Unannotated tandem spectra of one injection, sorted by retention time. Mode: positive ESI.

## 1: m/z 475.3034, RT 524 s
m/z | Abund
--- | ---
147.116 | 8.59
148.984 | 9.24
149.061 | 5.88
172.099 | 7.56
192.186 | 6.35
201.052 | 6.16
219.179 | 6.35
247.126 | 5.79
251.051 | 92.92
252.054 | 18.48
262.833 | 7.28
264.877 | 7.00
269.064 | 5.88
283.274 | 6.54
307.114 | 100.00
307.179 | 7.47
308.117 | 23.16
309.111 | 8.50
309.170 | 10.08
363.178 | 68.60
363.221 | 14.56
364.182 | 25.22
379.292 | 6.54
393.294 | 6.16
415.287 | 5.69
419.238 | 9.15
430.336 | 7.28
473.353 | 5.69

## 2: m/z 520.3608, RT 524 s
m/z | Abund
--- | ---
144.063 | 22.86
147.005 | 25.58
175.086 | 27.90
185.893 | 27.12
191.190 | 25.58
210.084 | 24.80
216.110 | 22.08
223.130 | 22.08
251.140 | 36.80
252.063 | 22.08
256.262 | 24.02
262.126 | 25.18
263.133 | 27.12
296.332 | 25.18
307.118 | 40.68
308.112 | 34.08
309.135 | 25.18
324.214 | 22.08
363.171 | 100.00
364.180 | 58.52
385.270 | 22.08
399.280 | 22.48
451.206 | 22.86
459.047 | 23.24
517.230 | 41.84
518.353 | 26.74
518.850 | 22.08
520.357 | 25.58

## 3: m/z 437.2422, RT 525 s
m/z | Abund
--- | ---
98.971 | 5.29
109.102 | 4.53
115.025 | 4.37
119.085 | 4.95
121.104 | 4.70
145.872 | 4.79
148.082 | 5.29
149.029 | 4.87
149.105 | 5.21
151.038 | 5.96
161.034 | 6.13
184.899 | 4.53
185.012 | 4.70
197.098 | 5.04
199.028 | 4.62
200.134 | 6.05
212.105 | 4.45
242.306 | 5.71
249.161 | 5.12
253.897 | 5.88
265.104 | 4.37
353.282 | 4.70
383.372 | 6.05
394.280 | 4.95
422.231 | 4.37
426.715 | 4.87
432.140 | 5.29
437.242 | 100.00

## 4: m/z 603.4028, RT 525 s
m/z | Abund
--- | ---
172.096 | 13.49
184.893 | 21.58
204.034 | 13.28
211.067 | 14.11
234.117 | 15.36
267.114 | 13.49
269.152 | 13.28
292.189 | 16.60
306.130 | 24.07
325.221 | 21.37
333.140 | 18.47
333.282 | 15.15
353.203 | 18.26
361.209 | 22.00
387.265 | 15.98
403.207 | 15.77
409.272 | 19.92
410.344 | 14.73
431.269 | 19.30
473.343 | 13.49
482.316 | 15.56
491.279 | 18.26
521.397 | 24.49
543.391 | 23.03
544.374 | 15.15
544.407 | 18.88
601.416 | 17.64
603.406 | 100.00

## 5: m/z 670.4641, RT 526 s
m/z | Abund
--- | ---
152.115 | 4.13
172.099 | 4.95
175.133 | 4.51
184.893 | 5.67
206.147 | 4.18
313.055 | 3.96
315.209 | 5.23
332.189 | 4.07
333.233 | 3.63
343.206 | 14.64
346.197 | 3.91
361.218 | 5.01
371.184 | 3.91
371.246 | 5.50
386.250 | 3.74
390.265 | 4.51
391.264 | 5.78
421.263 | 8.09
428.253 | 3.74
505.333 | 8.03
506.338 | 5.39
530.363 | 4.40
563.395 | 4.84
611.422 | 3.85
662.366 | 5.23
666.152 | 4.24
667.408 | 5.50
670.465 | 100.00

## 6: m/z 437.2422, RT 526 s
m/z | Abund
--- | ---
64.053 | 6.41
81.070 | 6.18
130.092 | 7.55
138.118 | 6.63
145.017 | 5.83
145.062 | 7.09
168.017 | 5.72
172.095 | 7.78
173.012 | 5.72
175.004 | 6.18
184.893 | 9.27
203.952 | 6.06
211.145 | 5.95
240.041 | 5.83
241.824 | 5.83
244.766 | 6.63
252.886 | 8.70
275.057 | 6.87
283.930 | 7.21
307.136 | 5.72
313.171 | 5.95
317.169 | 8.12
323.150 | 6.29
365.799 | 5.83
376.171 | 7.32
387.795 | 6.18
435.313 | 15.10
437.241 | 100.00

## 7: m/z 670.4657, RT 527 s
m/z | Abund
--- | ---
93.080 | 1.50
118.096 | 1.74
131.993 | 1.62
162.911 | 1.53
175.138 | 4.23
190.911 | 1.55
211.123 | 1.81
215.119 | 1.60
241.788 | 1.60
251.147 | 1.65
280.169 | 1.55
313.204 | 2.17
343.210 | 3.32
361.221 | 3.29
389.262 | 2.22
427.285 | 1.67
429.289 | 2.44
497.307 | 1.55
501.189 | 1.55
544.432 | 2.44
548.353 | 1.93
551.388 | 1.58
563.391 | 1.67
564.386 | 1.91
624.416 | 1.70
663.951 | 1.62
667.429 | 1.96
670.466 | 100.00

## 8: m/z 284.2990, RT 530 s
m/z | Abund
--- | ---
81.070 | 12.78
101.063 | 12.94
116.130 | 10.72
116.976 | 21.29
117.962 | 18.30
118.971 | 9.94
121.105 | 9.78
130.133 | 9.78
134.100 | 10.88
143.088 | 11.36
144.144 | 10.57
148.042 | 11.04
149.115 | 9.15
149.142 | 9.31
159.053 | 10.41
194.870 | 9.94
195.128 | 11.99
203.870 | 10.41
206.099 | 9.31
208.896 | 9.31
210.894 | 13.40
226.161 | 11.20
228.895 | 13.24
229.179 | 9.47
229.865 | 9.31
240.269 | 9.62
242.171 | 10.41
284.298 | 100.00

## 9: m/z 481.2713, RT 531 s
m/z | Abund
--- | ---
71.089 | 8.57
109.106 | 8.57
111.086 | 7.50
112.079 | 8.93
167.038 | 6.90
172.100 | 13.33
184.893 | 18.93
185.897 | 8.45
190.974 | 6.67
208.187 | 6.19
223.886 | 9.17
239.045 | 6.55
241.121 | 6.19
257.158 | 9.88
268.123 | 6.19
277.248 | 7.03
292.275 | 7.03
301.934 | 6.43
305.206 | 7.86
310.116 | 7.86
312.104 | 6.79
315.209 | 7.86
390.302 | 6.19
421.359 | 6.19
436.318 | 6.43
461.377 | 7.62
479.254 | 6.31
481.271 | 100.00

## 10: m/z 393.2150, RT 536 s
m/z | Abund
--- | ---
89.941 | 9.30
90.976 | 11.24
107.092 | 8.40
109.102 | 11.10
136.127 | 8.40
151.045 | 8.25
156.001 | 7.79
158.080 | 9.00
163.081 | 7.79
170.996 | 9.14
172.092 | 8.54
184.889 | 8.25
185.136 | 9.59
213.041 | 12.29
215.176 | 7.79
217.025 | 7.95
253.051 | 8.54
295.934 | 8.54
301.251 | 8.40
304.014 | 9.14
304.226 | 8.09
332.034 | 9.00
335.200 | 10.64
349.176 | 9.14
350.369 | 8.09
391.198 | 17.85
391.321 | 9.75
393.213 | 100.00

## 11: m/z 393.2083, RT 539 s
m/z | Abund
--- | ---
85.086 | 10.14
129.120 | 7.60
149.021 | 26.15
151.042 | 8.08
151.154 | 13.94
156.984 | 8.24
157.016 | 9.51
165.160 | 7.92
172.101 | 8.87
173.009 | 10.94
184.894 | 12.68
185.108 | 9.03
185.891 | 9.51
203.022 | 8.08
226.226 | 9.51
247.958 | 8.24
252.133 | 9.35
254.100 | 8.56
257.262 | 8.40
268.982 | 7.92
302.243 | 12.20
315.112 | 7.76
332.828 | 8.40
335.211 | 7.92
345.250 | 7.92
349.306 | 9.83
391.288 | 11.41
393.211 | 100.00

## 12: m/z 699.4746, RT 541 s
m/z | Abund
--- | ---
113.132 | 3.57
172.093 | 4.32
186.123 | 3.84
215.144 | 4.05
223.006 | 3.15
230.154 | 3.36
233.186 | 3.36
237.116 | 3.25
264.841 | 3.84
274.082 | 3.41
282.164 | 3.41
308.132 | 3.68
312.292 | 3.41
313.196 | 3.25
324.890 | 3.52
331.208 | 3.25
350.306 | 3.84
430.125 | 3.15
443.238 | 3.31
447.290 | 4.48
505.350 | 3.31
515.715 | 3.36
563.368 | 7.20
622.417 | 4.37
643.435 | 3.84
677.448 | 4.75
681.670 | 3.73
699.476 | 100.00

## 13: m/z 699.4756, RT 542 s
m/z | Abund
--- | ---
97.065 | 2.42
107.087 | 2.15
107.967 | 2.25
117.093 | 4.37
172.094 | 3.43
175.133 | 3.39
203.104 | 2.99
220.085 | 2.59
240.081 | 3.29
254.103 | 2.39
291.167 | 2.32
309.232 | 2.25
327.910 | 2.18
331.213 | 2.62
337.179 | 2.42
372.167 | 2.15
389.254 | 4.74
414.164 | 2.15
447.294 | 3.56
448.308 | 2.22
487.331 | 3.66
489.272 | 2.15
505.329 | 3.06
563.380 | 2.42
564.386 | 2.15
616.463 | 2.39
621.426 | 2.79
699.478 | 100.00

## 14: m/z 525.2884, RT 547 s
m/z | Abund
--- | ---
124.121 | 5.45
147.011 | 6.41
163.003 | 5.55
172.102 | 10.68
178.058 | 5.45
180.921 | 5.66
184.888 | 9.40
215.185 | 7.16
225.211 | 5.45
245.106 | 6.20
249.086 | 5.87
253.159 | 8.76
281.137 | 5.66
299.131 | 7.26
302.150 | 6.52
325.027 | 8.12
328.220 | 5.45
330.211 | 5.45
340.113 | 5.55
402.748 | 6.30
410.798 | 6.95
427.339 | 5.98
447.295 | 5.34
494.275 | 6.62
506.436 | 5.45
522.593 | 17.20
523.276 | 6.09
525.289 | 100.00

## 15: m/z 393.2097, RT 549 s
m/z | Abund
--- | ---
66.010 | 10.88
109.104 | 8.50
112.123 | 9.09
120.991 | 9.99
134.040 | 8.05
149.023 | 15.20
149.132 | 9.39
151.059 | 8.20
153.130 | 8.50
158.087 | 9.99
159.081 | 7.90
166.832 | 9.09
172.106 | 8.64
182.061 | 8.34
199.028 | 11.47
201.163 | 9.39
202.903 | 8.50
203.155 | 9.99
207.218 | 8.80
215.229 | 12.96
223.009 | 9.39
225.103 | 8.50
225.868 | 10.13
256.125 | 10.13
347.255 | 8.05
361.213 | 10.43
391.194 | 14.45
393.208 | 100.00

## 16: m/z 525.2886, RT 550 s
m/z | Abund
--- | ---
145.108 | 6.79
147.912 | 6.36
162.908 | 6.57
172.119 | 6.25
185.081 | 5.60
191.026 | 6.68
207.222 | 6.03
227.187 | 5.93
230.230 | 7.22
252.875 | 5.28
264.127 | 5.28
267.144 | 5.93
269.864 | 5.39
277.986 | 5.50
301.137 | 6.90
321.246 | 6.25
341.225 | 5.93
360.235 | 6.03
377.216 | 5.39
381.331 | 12.82
441.805 | 8.51
469.239 | 6.14
482.424 | 5.71
509.407 | 6.03
522.599 | 13.79
523.346 | 5.39
523.465 | 7.76
525.289 | 100.00

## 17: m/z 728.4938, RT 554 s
m/z | Abund
--- | ---
99.082 | 5.33
117.097 | 4.54
162.995 | 4.35
185.895 | 4.21
195.003 | 11.25
211.102 | 4.35
225.112 | 3.82
284.814 | 8.23
288.129 | 3.88
293.090 | 4.41
311.116 | 6.12
312.116 | 3.88
338.155 | 3.88
346.789 | 5.66
358.080 | 3.88
388.738 | 4.68
390.021 | 4.41
447.293 | 8.82
482.712 | 4.02
489.316 | 4.02
537.496 | 6.45
559.591 | 4.61
561.374 | 4.54
619.398 | 3.88
621.432 | 6.85
688.476 | 3.95
725.476 | 4.68
728.498 | 100.00

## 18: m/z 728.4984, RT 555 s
m/z | Abund
--- | ---
117.105 | 6.41
126.153 | 3.72
157.099 | 4.49
195.003 | 4.81
197.107 | 4.29
215.157 | 4.29
217.053 | 3.91
284.811 | 6.15
291.083 | 4.10
346.791 | 4.23
366.195 | 4.49
367.093 | 4.55
393.286 | 3.85
393.957 | 3.97
428.298 | 3.97
447.284 | 4.93
505.333 | 4.36
506.346 | 7.37
523.993 | 4.42
532.188 | 4.23
563.367 | 7.18
618.317 | 4.74
685.436 | 5.32
691.182 | 4.23
716.489 | 4.29
720.608 | 3.78
724.546 | 3.91
728.499 | 100.00

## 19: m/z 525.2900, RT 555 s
m/z | Abund
--- | ---
98.106 | 7.70
111.080 | 5.50
121.099 | 4.57
151.149 | 5.59
160.025 | 4.91
163.110 | 4.91
172.097 | 5.00
184.889 | 12.95
185.890 | 4.66
187.120 | 5.59
191.172 | 4.83
211.080 | 4.74
211.143 | 4.83
240.081 | 5.25
242.849 | 5.08
254.099 | 9.06
264.123 | 7.54
289.308 | 6.10
305.292 | 5.67
387.242 | 8.55
439.849 | 4.49
446.745 | 4.49
498.825 | 5.08
519.525 | 5.33
522.603 | 9.82
523.365 | 7.20
523.655 | 5.59
525.287 | 100.00

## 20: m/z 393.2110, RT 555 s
m/z | Abund
--- | ---
96.088 | 7.85
119.092 | 9.42
123.115 | 6.76
130.093 | 7.49
135.117 | 7.97
136.124 | 7.61
149.024 | 7.97
151.122 | 6.28
158.083 | 15.10
159.914 | 7.49
161.131 | 6.64
173.159 | 7.01
184.892 | 6.16
185.885 | 7.85
187.117 | 6.40
224.127 | 6.28
226.083 | 6.28
246.122 | 6.64
264.127 | 7.73
293.250 | 8.58
299.265 | 7.24
333.202 | 7.01
334.103 | 6.88
334.219 | 6.28
359.323 | 6.40
391.291 | 6.40
391.351 | 7.24
393.210 | 100.00

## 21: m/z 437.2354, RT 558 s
m/z | Abund
--- | ---
107.086 | 6.27
109.108 | 5.02
117.027 | 4.55
123.051 | 7.37
139.076 | 5.33
146.034 | 7.60
149.137 | 4.71
151.095 | 5.65
151.151 | 4.39
159.994 | 4.39
164.183 | 5.49
184.893 | 8.70
186.126 | 5.18
214.253 | 4.47
216.265 | 4.79
232.118 | 5.96
303.129 | 5.57
318.072 | 4.79
324.263 | 4.79
372.888 | 4.71
373.314 | 5.57
375.314 | 4.47
377.354 | 5.65
391.210 | 4.47
393.139 | 4.79
434.317 | 5.57
435.216 | 10.12
437.234 | 100.00

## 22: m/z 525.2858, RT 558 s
m/z | Abund
--- | ---
109.105 | 3.98
121.068 | 5.76
122.980 | 4.34
135.017 | 4.69
139.118 | 4.34
167.068 | 5.83
177.167 | 4.05
178.031 | 4.55
221.083 | 4.55
222.107 | 5.19
246.960 | 5.40
247.279 | 4.34
264.130 | 4.20
265.184 | 4.27
279.289 | 4.84
298.340 | 3.98
307.999 | 4.27
350.983 | 4.05
359.812 | 4.20
384.045 | 4.20
393.415 | 3.98
399.789 | 4.27
414.342 | 4.27
459.914 | 4.76
522.588 | 7.40
523.271 | 11.17
523.327 | 5.12
525.287 | 100.00

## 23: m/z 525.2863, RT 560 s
m/z | Abund
--- | ---
101.075 | 7.07
129.101 | 6.64
141.083 | 5.89
168.895 | 6.10
177.051 | 5.67
179.110 | 6.10
183.066 | 6.64
190.903 | 13.60
219.172 | 5.89
232.906 | 8.35
261.121 | 7.17
263.101 | 5.89
265.988 | 7.39
275.192 | 7.71
308.230 | 9.31
327.256 | 5.89
435.870 | 6.10
461.058 | 6.43
468.416 | 6.21
495.836 | 7.82
513.339 | 5.67
520.607 | 6.85
522.590 | 10.39
522.643 | 5.78
523.266 | 8.25
523.341 | 6.85
523.596 | 8.03
525.289 | 100.00

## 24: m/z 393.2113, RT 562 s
m/z | Abund
--- | ---
121.120 | 12.01
123.080 | 11.02
126.088 | 9.54
127.113 | 10.20
129.070 | 10.03
134.109 | 9.54
137.102 | 10.53
140.001 | 12.66
173.100 | 13.16
179.147 | 9.54
184.932 | 12.50
194.076 | 14.81
226.070 | 10.53
238.946 | 10.03
239.025 | 9.70
246.068 | 11.51
272.147 | 10.03
280.154 | 10.36
301.183 | 9.87
341.302 | 9.38
345.298 | 11.51
347.218 | 10.20
350.176 | 10.36
386.167 | 10.53
391.189 | 11.84
391.249 | 13.82
391.369 | 9.70
393.210 | 100.00

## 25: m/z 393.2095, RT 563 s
m/z | Abund
--- | ---
81.069 | 9.73
121.101 | 9.06
123.042 | 9.73
136.115 | 8.72
149.021 | 10.24
150.047 | 9.73
151.112 | 10.91
151.152 | 10.91
153.056 | 9.39
158.081 | 13.76
167.081 | 8.56
172.091 | 12.41
184.888 | 14.26
185.882 | 9.90
197.132 | 8.72
228.099 | 9.56
228.243 | 12.25
265.220 | 9.56
291.204 | 9.56
295.156 | 10.06
304.265 | 8.89
334.208 | 9.90
335.299 | 9.73
377.247 | 8.72
391.246 | 9.56
391.291 | 16.11
391.361 | 9.06
393.210 | 100.00

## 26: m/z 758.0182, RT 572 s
m/z | Abund
--- | ---
111.080 | 7.27
117.088 | 5.74
150.063 | 5.33
172.093 | 5.63
175.132 | 11.17
176.137 | 7.27
186.129 | 6.66
199.084 | 5.33
213.983 | 5.12
256.163 | 5.22
282.067 | 5.63
284.812 | 6.35
293.147 | 5.43
313.190 | 5.53
327.223 | 5.94
332.226 | 5.53
359.021 | 6.86
389.258 | 12.40
417.009 | 5.94
455.335 | 5.94
507.340 | 5.43
545.370 | 5.12
735.059 | 5.84
752.651 | 7.17
755.453 | 9.12
755.927 | 6.15
756.509 | 5.53
758.020 | 100.00

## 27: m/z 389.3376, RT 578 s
m/z | Abund
--- | ---
81.069 | 9.36
95.085 | 6.95
97.025 | 10.64
111.117 | 7.52
126.978 | 8.80
128.882 | 6.95
133.100 | 8.09
149.022 | 100.00
150.029 | 9.22
162.998 | 8.23
184.073 | 7.09
184.887 | 6.95
192.898 | 11.49
199.115 | 7.66
207.175 | 6.95
237.172 | 7.80
250.116 | 7.09
256.259 | 7.37
273.247 | 6.67
277.174 | 6.95
284.271 | 8.23
319.147 | 7.09
328.202 | 7.23
342.066 | 6.67
345.316 | 9.93
387.246 | 13.90
387.326 | 8.94
389.339 | 16.88

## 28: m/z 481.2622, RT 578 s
m/z | Abund
--- | ---
105.069 | 6.96
119.085 | 6.96
125.106 | 7.55
136.054 | 8.61
151.151 | 7.90
163.148 | 6.60
163.999 | 6.02
178.055 | 6.13
186.112 | 7.55
186.929 | 6.13
221.139 | 7.07
224.936 | 6.49
234.075 | 6.96
240.087 | 10.14
249.155 | 6.60
284.825 | 6.96
301.183 | 6.13
309.694 | 7.20
331.313 | 9.08
343.202 | 6.13
376.324 | 6.72
378.231 | 7.90
409.658 | 6.49
411.184 | 8.14
425.831 | 6.13
435.351 | 6.25
436.464 | 6.96
481.263 | 100.00

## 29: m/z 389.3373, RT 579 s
m/z | Abund
--- | ---
82.941 | 7.82
86.060 | 6.15
91.052 | 7.56
107.083 | 9.10
107.963 | 6.28
122.030 | 6.02
131.085 | 6.28
149.023 | 100.00
149.051 | 10.13
150.028 | 7.69
163.079 | 6.67
163.971 | 7.18
168.090 | 8.46
172.103 | 9.36
184.894 | 7.31
201.165 | 7.05
213.131 | 7.43
220.859 | 6.67
232.139 | 8.46
287.124 | 6.67
319.136 | 6.41
319.847 | 8.07
345.176 | 6.41
348.263 | 5.90
361.137 | 7.69
387.240 | 7.18
387.296 | 10.89
389.342 | 26.03

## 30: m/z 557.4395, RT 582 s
m/z | Abund
--- | ---
85.064 | 8.64
87.046 | 7.80
130.093 | 9.00
157.865 | 6.12
163.128 | 7.32
167.087 | 6.60
171.083 | 7.08
172.098 | 6.96
190.909 | 6.36
206.001 | 9.60
253.831 | 11.05
255.235 | 6.00
267.072 | 6.48
289.115 | 8.28
291.123 | 6.12
303.163 | 6.24
368.236 | 6.84
372.103 | 6.00
376.167 | 6.24
385.316 | 6.36
386.398 | 7.32
410.061 | 6.84
446.249 | 6.48
453.002 | 6.12
543.398 | 6.12
554.248 | 8.52
555.431 | 10.33
557.440 | 100.00

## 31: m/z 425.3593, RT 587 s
m/z | Abund
--- | ---
102.031 | 4.56
102.065 | 6.03
102.131 | 4.48
122.080 | 4.64
135.115 | 5.70
139.111 | 5.13
147.088 | 5.13
147.112 | 5.29
156.044 | 5.78
172.099 | 11.24
180.998 | 5.13
181.100 | 5.46
207.210 | 4.97
220.142 | 4.80
233.100 | 5.86
256.052 | 4.80
257.189 | 5.13
259.064 | 4.97
263.230 | 5.70
267.110 | 5.05
270.291 | 4.72
301.221 | 5.21
327.080 | 7.17
349.254 | 5.21
377.330 | 4.40
378.344 | 5.78
381.315 | 7.17
425.360 | 100.00

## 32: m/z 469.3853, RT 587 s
m/z | Abund
--- | ---
143.107 | 8.83
163.077 | 7.09
172.099 | 18.03
177.168 | 12.68
180.937 | 7.84
182.902 | 7.96
196.120 | 7.09
213.085 | 7.34
217.076 | 7.84
227.202 | 7.71
242.238 | 6.84
245.155 | 8.83
254.100 | 7.46
256.246 | 8.70
270.105 | 8.83
270.244 | 20.15
274.155 | 7.84
282.789 | 7.84
299.347 | 6.96
300.163 | 7.21
301.167 | 7.09
353.214 | 7.34
354.276 | 7.21
380.873 | 7.71
390.291 | 6.84
427.326 | 6.71
466.539 | 9.58
469.385 | 100.00

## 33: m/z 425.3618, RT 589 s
m/z | Abund
--- | ---
97.061 | 10.53
107.085 | 12.50
109.098 | 15.54
109.127 | 11.79
121.103 | 10.71
122.111 | 10.71
158.087 | 12.50
158.933 | 10.89
161.108 | 10.71
161.131 | 10.36
172.102 | 11.43
173.127 | 10.00
205.192 | 11.79
217.123 | 10.00
220.216 | 9.82
221.101 | 12.32
225.157 | 9.82
227.181 | 12.32
254.106 | 15.00
255.104 | 9.82
259.230 | 11.61
275.262 | 11.07
279.098 | 10.18
379.313 | 10.53
383.294 | 12.32
386.238 | 11.61
408.413 | 12.68
425.359 | 100.00

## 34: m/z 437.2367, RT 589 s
m/z | Abund
--- | ---
86.097 | 5.07
106.074 | 6.91
107.963 | 5.91
109.102 | 5.37
123.120 | 5.22
132.137 | 5.14
135.029 | 4.30
137.093 | 4.14
139.111 | 5.83
149.022 | 4.83
150.054 | 4.99
153.126 | 4.99
173.101 | 4.68
186.118 | 4.37
194.118 | 4.76
234.195 | 4.22
240.084 | 4.83
243.140 | 4.61
275.275 | 4.99
279.187 | 4.53
295.057 | 4.91
353.061 | 4.99
392.384 | 4.53
393.211 | 5.07
399.174 | 4.37
403.376 | 5.22
435.213 | 6.52
437.237 | 100.00

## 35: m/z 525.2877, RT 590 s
m/z | Abund
--- | ---
120.992 | 6.43
161.105 | 5.89
177.163 | 5.46
187.123 | 5.25
190.901 | 8.03
195.178 | 6.53
197.126 | 5.25
203.104 | 6.43
213.048 | 6.64
213.109 | 5.25
219.903 | 6.00
226.218 | 5.35
230.924 | 6.53
243.261 | 6.74
254.104 | 5.78
258.076 | 8.14
289.213 | 5.46
291.184 | 5.35
291.266 | 5.89
327.231 | 6.74
329.086 | 5.89
408.489 | 5.57
425.299 | 5.67
457.170 | 5.78
495.831 | 5.89
497.658 | 7.50
523.369 | 7.71
525.290 | 100.00

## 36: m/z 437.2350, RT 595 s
m/z | Abund
--- | ---
81.069 | 6.87
96.086 | 6.25
97.102 | 5.00
119.053 | 6.87
122.101 | 5.36
123.115 | 5.54
148.984 | 5.18
155.087 | 5.27
179.147 | 4.82
186.110 | 8.66
188.190 | 5.36
199.997 | 5.45
207.207 | 5.89
215.136 | 5.54
232.073 | 6.25
292.787 | 6.07
326.249 | 6.07
335.320 | 5.18
361.269 | 5.36
379.268 | 4.82
394.406 | 6.25
406.951 | 5.62
417.354 | 5.18
419.387 | 7.41
420.385 | 5.62
420.960 | 4.82
435.220 | 7.95
437.235 | 100.00

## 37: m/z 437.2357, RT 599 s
m/z | Abund
--- | ---
95.089 | 11.82
99.045 | 7.51
109.065 | 5.63
109.102 | 5.48
110.062 | 5.95
111.082 | 4.85
128.087 | 6.10
133.100 | 5.32
149.026 | 5.16
159.118 | 5.01
166.130 | 4.46
185.116 | 4.93
186.111 | 4.69
187.114 | 4.77
190.897 | 4.54
191.895 | 4.85
239.090 | 4.62
268.113 | 11.35
275.272 | 5.48
279.237 | 5.24
321.132 | 5.79
331.173 | 5.71
333.303 | 5.09
347.223 | 5.32
375.381 | 6.73
435.217 | 5.71
435.377 | 6.41
437.236 | 100.00

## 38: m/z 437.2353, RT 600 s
m/z | Abund
--- | ---
101.061 | 5.50
107.084 | 5.58
109.063 | 5.91
121.106 | 5.42
123.119 | 6.32
125.155 | 5.09
137.133 | 5.50
139.113 | 4.93
149.132 | 6.65
168.072 | 5.50
172.105 | 6.65
179.104 | 5.09
186.110 | 6.32
204.094 | 5.66
207.144 | 5.75
233.188 | 5.01
240.087 | 4.68
304.299 | 5.26
334.353 | 5.09
337.303 | 5.42
347.651 | 4.84
375.314 | 5.09
390.268 | 5.50
409.071 | 5.26
435.226 | 5.01
435.259 | 5.42
435.385 | 7.31
437.235 | 100.00

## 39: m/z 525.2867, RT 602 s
m/z | Abund
--- | ---
116.072 | 10.02
123.121 | 10.32
126.088 | 11.40
135.117 | 12.48
137.139 | 8.32
172.104 | 9.09
173.103 | 8.32
173.129 | 8.63
190.109 | 10.17
191.899 | 9.70
204.111 | 8.63
205.166 | 9.86
211.139 | 10.48
223.151 | 8.47
294.132 | 8.78
301.152 | 9.09
311.288 | 8.63
338.981 | 8.94
359.209 | 8.94
370.979 | 8.63
379.388 | 8.78
458.394 | 8.94
481.349 | 8.63
497.839 | 10.94
499.472 | 8.78
513.596 | 8.32
521.691 | 10.94
525.287 | 100.00

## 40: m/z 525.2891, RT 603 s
m/z | Abund
--- | ---
85.033 | 10.71
87.044 | 14.81
99.079 | 8.03
130.086 | 8.66
135.045 | 10.39
165.121 | 11.50
170.833 | 8.82
172.101 | 7.87
175.105 | 8.66
177.080 | 8.98
177.128 | 8.82
179.115 | 7.87
190.901 | 7.87
208.916 | 10.71
210.156 | 9.45
225.223 | 9.61
236.998 | 9.61
249.196 | 8.19
315.839 | 7.87
357.167 | 9.45
375.292 | 8.19
399.793 | 8.82
442.795 | 8.98
456.358 | 8.19
459.423 | 8.34
523.273 | 8.19
523.346 | 10.71
525.289 | 100.00

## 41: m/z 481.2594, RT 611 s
m/z | Abund
--- | ---
83.088 | 8.81
125.872 | 7.14
131.090 | 6.19
145.103 | 9.76
152.121 | 6.55
172.100 | 12.50
175.155 | 6.07
211.114 | 6.07
228.237 | 6.90
239.234 | 7.86
246.118 | 6.31
253.001 | 7.62
254.102 | 6.07
276.926 | 7.03
307.295 | 5.95
321.182 | 7.14
339.142 | 7.26
343.210 | 6.79
359.240 | 5.95
378.143 | 6.55
387.301 | 6.67
400.401 | 6.55
414.266 | 7.26
433.374 | 7.38
441.278 | 6.31
466.271 | 6.55
479.254 | 9.52
481.260 | 100.00

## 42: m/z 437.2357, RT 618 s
m/z | Abund
--- | ---
87.044 | 6.85
94.872 | 7.72
148.124 | 8.84
149.101 | 7.10
175.110 | 7.22
178.084 | 9.34
180.883 | 8.22
186.120 | 12.71
187.150 | 7.47
209.025 | 6.85
209.074 | 8.22
213.158 | 7.47
231.102 | 7.35
235.065 | 7.22
261.257 | 8.47
267.105 | 7.22
272.755 | 8.59
287.283 | 8.22
289.866 | 8.09
303.229 | 7.35
331.303 | 6.98
343.255 | 6.85
348.204 | 7.97
369.179 | 11.58
391.361 | 9.84
394.391 | 7.22
396.422 | 6.98
437.235 | 100.00

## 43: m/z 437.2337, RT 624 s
m/z | Abund
--- | ---
95.087 | 8.37
97.067 | 12.68
107.085 | 7.54
131.006 | 6.94
165.088 | 7.18
177.088 | 10.64
177.165 | 6.94
181.126 | 6.46
186.113 | 8.85
189.164 | 7.54
196.056 | 6.58
202.906 | 6.70
217.187 | 6.58
221.068 | 9.09
225.148 | 6.82
237.228 | 7.06
256.103 | 6.46
267.065 | 7.89
268.114 | 16.03
269.132 | 9.45
303.114 | 6.70
367.164 | 7.06
377.451 | 8.61
378.158 | 6.82
391.344 | 6.70
395.219 | 7.06
435.213 | 7.06
437.234 | 100.00

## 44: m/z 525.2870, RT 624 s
m/z | Abund
--- | ---
83.050 | 16.66
95.089 | 12.87
121.000 | 11.05
121.098 | 10.87
130.083 | 11.60
140.069 | 11.41
179.104 | 10.69
190.901 | 19.92
219.063 | 14.67
220.239 | 9.96
237.234 | 9.42
243.211 | 11.77
258.130 | 11.41
267.176 | 11.23
290.180 | 9.96
297.225 | 12.68
337.303 | 9.96
351.047 | 9.78
355.208 | 10.51
406.390 | 10.51
429.395 | 12.68
431.268 | 9.60
460.388 | 11.41
479.085 | 9.24
498.087 | 9.60
523.272 | 27.71
523.311 | 13.40
525.289 | 100.00

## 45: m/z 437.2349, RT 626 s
m/z | Abund
--- | ---
87.047 | 10.12
107.087 | 11.17
121.064 | 7.75
122.065 | 7.89
123.122 | 9.07
124.025 | 8.15
139.080 | 8.28
140.022 | 15.91
159.000 | 7.75
172.096 | 15.37
172.127 | 8.80
173.137 | 8.15
181.100 | 8.01
181.161 | 10.91
186.114 | 11.30
191.105 | 9.46
209.082 | 7.49
215.101 | 7.89
252.751 | 7.62
256.915 | 8.67
295.275 | 7.89
300.948 | 7.62
310.352 | 8.01
316.196 | 7.23
323.269 | 8.41
327.231 | 7.36
435.224 | 8.41
437.234 | 100.00

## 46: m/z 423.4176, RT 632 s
m/z | Abund
--- | ---
85.065 | 16.22
95.086 | 12.94
109.102 | 12.94
110.103 | 15.36
123.119 | 19.52
158.087 | 12.50
172.097 | 100.00
173.100 | 13.82
186.113 | 15.14
188.023 | 14.26
194.072 | 13.82
213.097 | 13.38
214.789 | 14.26
221.056 | 13.60
223.106 | 14.04
244.117 | 14.70
254.098 | 70.61
254.197 | 13.38
297.273 | 14.92
332.182 | 18.42
334.181 | 14.04
336.161 | 14.04
339.160 | 14.70
344.161 | 14.70
365.235 | 14.48
421.213 | 25.66
421.295 | 14.04
423.415 | 14.92

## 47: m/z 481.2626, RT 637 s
m/z | Abund
--- | ---
84.048 | 11.07
115.064 | 10.30
116.077 | 11.64
135.106 | 12.02
148.982 | 10.88
150.134 | 10.50
189.097 | 11.07
191.180 | 11.83
197.154 | 12.40
209.158 | 12.98
220.060 | 13.35
221.108 | 11.83
241.044 | 11.26
241.093 | 11.45
249.056 | 10.88
265.137 | 11.64
270.982 | 10.11
271.034 | 11.45
300.911 | 12.60
311.127 | 14.12
315.203 | 12.21
317.046 | 11.45
317.124 | 11.26
343.215 | 12.02
355.097 | 10.88
357.265 | 10.11
445.389 | 11.45
481.262 | 100.00

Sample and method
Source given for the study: environmental samples
Instrument: maXis
Preparation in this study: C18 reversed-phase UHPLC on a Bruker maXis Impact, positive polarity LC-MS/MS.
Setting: cave
Material: bacterial isolate
Data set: Cave Bacteria Metabolic Profiling
